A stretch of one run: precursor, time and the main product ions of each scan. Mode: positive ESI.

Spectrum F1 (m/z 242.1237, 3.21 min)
192.2291   2%
207.1382   2%
213.9653   2%
224.1671   3%
224.2016   4%
242.1218   100%

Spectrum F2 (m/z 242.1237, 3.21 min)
84.0167   9%
119.0402   8%
150.1284   39%
152.0282   4%
180.1485   7%
181.8328   14%
183.0903   13%
185.2175   6%
186.1812   10%
206.2360   14%
214.2208   15%
225.2313   100%

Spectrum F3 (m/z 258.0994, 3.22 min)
156.1392   35%
202.0268   2%
206.0759   2%
231.0193   3%
258.0976   100%

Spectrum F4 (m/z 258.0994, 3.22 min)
141.8543   15%
155.1372   10%
156.1392   100%
197.1799   12%
212.2307   17%
213.2532   11%
223.0391   10%
225.2074   5%
226.2410   6%
230.9090   57%
240.2628   30%

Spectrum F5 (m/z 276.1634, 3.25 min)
115.1333   4%
171.1504   13%
173.1930   7%
174.0483   15%
216.1926   4%
218.1518   100%
234.2637   8%
259.0450   20%

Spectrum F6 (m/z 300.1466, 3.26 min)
198.1940   8%
223.1391   4%
227.1607   7%
240.2010   18%
243.2550   5%
254.2864   17%
281.2296   10%
282.2011   47%
283.1638   100%
290.2621   5%

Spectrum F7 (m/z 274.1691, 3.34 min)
106.1330   9%
121.0852   22%
136.1045   24%
140.1797   19%
143.1428   31%
172.0975   100%
173.1240   18%
182.2093   15%
228.2876   17%
239.2708   42%
256.3231   93%

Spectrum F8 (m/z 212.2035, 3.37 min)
72.1012   100%
84.0065   8%
100.1189   7%
108.1210   8%
114.0906   44%
128.1387   4%
135.0774   12%
136.0934   40%
152.1892   43%
178.1556   19%
179.2095   12%
189.0184   6%
194.2070   37%

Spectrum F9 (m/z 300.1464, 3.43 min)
68.9996   10%
88.0147   5%
97.1353   15%
121.1621   15%
144.9933   13%
186.0716   7%
187.0984   11%
198.1929   6%
208.9368   27%
239.2085   38%
241.2076   22%
257.2560   27%
259.2801   5%
268.2222   58%
272.2702   24%
282.1646   100%
283.3108   86%

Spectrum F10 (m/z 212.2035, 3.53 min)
86.0779   100%
122.0905   7%
126.1702   33%
136.1316   31%
141.1599   15%
152.1981   83%
175.9536   14%
178.2286   56%
184.1590   8%
194.1400   20%

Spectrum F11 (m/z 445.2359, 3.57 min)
115.9808   4%
157.0291   5%
271.1776   5%
302.9361   7%
341.0844   22%
345.3019   5%
359.1498   6%
362.1364   9%
362.9870   18%
364.0592   7%
369.4026   4%
382.1568   7%
383.2773   8%
384.4291   10%
385.3335   8%
386.1585   7%
387.2167   18%
394.3592   5%
427.2799   28%
428.1673   12%
429.0705   100%

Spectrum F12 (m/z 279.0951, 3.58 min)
130.9594   11%
133.0511   47%
137.0601   9%
149.0497   32%
177.0632   27%
181.1259   6%
195.1843   100%
205.1036   39%
217.2209   13%
219.1242   6%
220.9807   20%
223.1324   6%
225.1019   11%
233.2267   7%
235.2921   11%
251.2017   4%
260.1938   9%
261.3084   38%
262.7936   7%

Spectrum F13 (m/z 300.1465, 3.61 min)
99.1315   7%
160.0665   19%
170.1565   5%
188.1849   35%
198.2112   21%
199.0404   24%
221.0435   6%
225.2502   11%
238.2915   16%
239.1757   4%
240.7829   7%
242.0028   5%
254.1415   30%
255.2591   8%
256.1127   24%
257.2864   23%
263.9062   29%
268.3008   81%
281.2751   8%
283.2566   100%

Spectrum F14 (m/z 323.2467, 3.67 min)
129.1572   9%
133.0255   60%
173.1019   48%
176.9331   17%
217.1072   32%
221.0950   11%
235.1722   6%
239.1070   100%
279.1455   10%

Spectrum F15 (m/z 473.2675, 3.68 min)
133.0730   6%
270.1685   12%
311.0999   7%
325.1031   13%
333.1374   20%
341.1231   5%
357.3022   39%
383.4325   5%
390.8723   36%
391.9880   7%
400.3393   6%
413.2931   20%
414.3916   15%
417.3319   10%
429.7745   54%
437.3462   5%
443.4208   24%
455.5276   33%
456.2933   100%
465.2247   23%

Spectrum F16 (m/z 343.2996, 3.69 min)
282.2446   100%
343.2980   19%

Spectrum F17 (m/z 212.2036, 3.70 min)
90.1041   6%
136.1249   37%
138.1566   22%
141.1389   10%
152.1508   58%
164.2009   6%
180.2109   6%
194.1802   100%
195.1082   23%

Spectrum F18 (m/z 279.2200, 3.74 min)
89.0700   48%
133.0186   27%
173.1476   42%
177.1282   27%
191.2263   5%
195.1337   100%
217.1990   8%
235.2141   7%

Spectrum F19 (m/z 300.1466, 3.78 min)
95.1178   1%
291.2951   1%
298.0662   1%
300.1460   100%

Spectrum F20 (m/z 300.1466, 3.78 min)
67.0981   5%
71.0946   6%
168.1385   14%
197.0936   6%
212.1541   6%
214.9470   20%
221.2729   23%
222.1277   16%
223.1910   7%
226.1031   22%
232.2647   8%
240.2978   36%
254.2943   47%
271.9998   5%
282.1959   54%
283.3121   100%
284.0255   17%

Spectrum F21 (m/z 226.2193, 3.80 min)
107.9248   6%
126.0119   7%
136.0544   9%
138.1707   29%
150.1260   100%
156.1695   20%
166.1573   70%
180.1751   26%
192.2217   74%
193.0881   45%
208.1947   70%
209.2380   75%

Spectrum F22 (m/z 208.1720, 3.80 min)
103.8703   1%
108.9529   2%
120.9734   1%
130.1283   1%
148.1442   1%
168.8622   1%
208.1710   100%

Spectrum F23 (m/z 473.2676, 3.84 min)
119.0317   10%
133.1037   7%
161.1721   11%
181.2010   8%
193.2277   23%
208.1520   16%
253.1890   7%
279.1398   9%
306.9362   7%
308.2000   28%
319.0799   9%
325.2850   15%
357.2950   25%
388.0853   9%
391.1339   32%
391.8929   14%
405.2066   8%
412.3337   50%
413.0033   29%
415.1847   50%
417.4312   12%
424.7426   17%
428.3394   20%
436.9084   13%
442.3874   7%
445.8299   11%
455.1040   80%
456.2939   100%

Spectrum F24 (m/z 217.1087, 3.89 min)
89.0213   11%
111.1013   19%
117.1283   5%
143.1057   19%
147.1341   6%
155.1490   63%
173.1967   100%
199.1472   100%

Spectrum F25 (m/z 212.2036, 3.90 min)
86.0145   100%
136.1445   50%
137.1343   20%
140.1079   81%
170.1540   22%
170.9789   25%
179.1977   13%

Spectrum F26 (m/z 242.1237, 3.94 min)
102.1240   5%
106.0867   15%
140.0599   11%
207.1864   27%
224.0138   16%
225.0918   100%

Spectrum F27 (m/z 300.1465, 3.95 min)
114.0858   1%
142.1098   1%
234.1253   1%
250.0981   1%
300.1463   100%

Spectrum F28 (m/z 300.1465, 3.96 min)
106.0742   5%
109.1451   21%
222.9492   4%
225.0165   6%
226.1217   22%
238.1530   54%
240.1883   12%
244.2378   15%
254.1867   10%
267.2760   11%
268.2698   15%
281.2602   5%
282.2508   100%
283.1696   88%

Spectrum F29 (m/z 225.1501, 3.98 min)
83.0625   17%
105.1157   5%
149.0577   21%
154.1843   13%
167.0505   5%
179.1760   15%
189.2196   16%
207.1523   100%
208.2569   14%

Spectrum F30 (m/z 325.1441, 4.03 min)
128.9361   21%
135.1045   7%
139.0622   5%
143.0006   100%
154.0352   5%
157.1335   4%
167.1199   5%
209.2171   10%
226.1357   23%
237.0728   5%
247.1368   7%
251.1178   9%
253.1926   5%
288.1908   4%
290.3326   10%
293.2575   5%
306.9957   25%
308.0946   23%

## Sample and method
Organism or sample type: Homo sapiens
Instrument: LTQ Orbitrap Velos
Sample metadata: treatment: viral protein orf7b plasmid; strain: HEK293T; time: 48 h; material: cells
Dataset: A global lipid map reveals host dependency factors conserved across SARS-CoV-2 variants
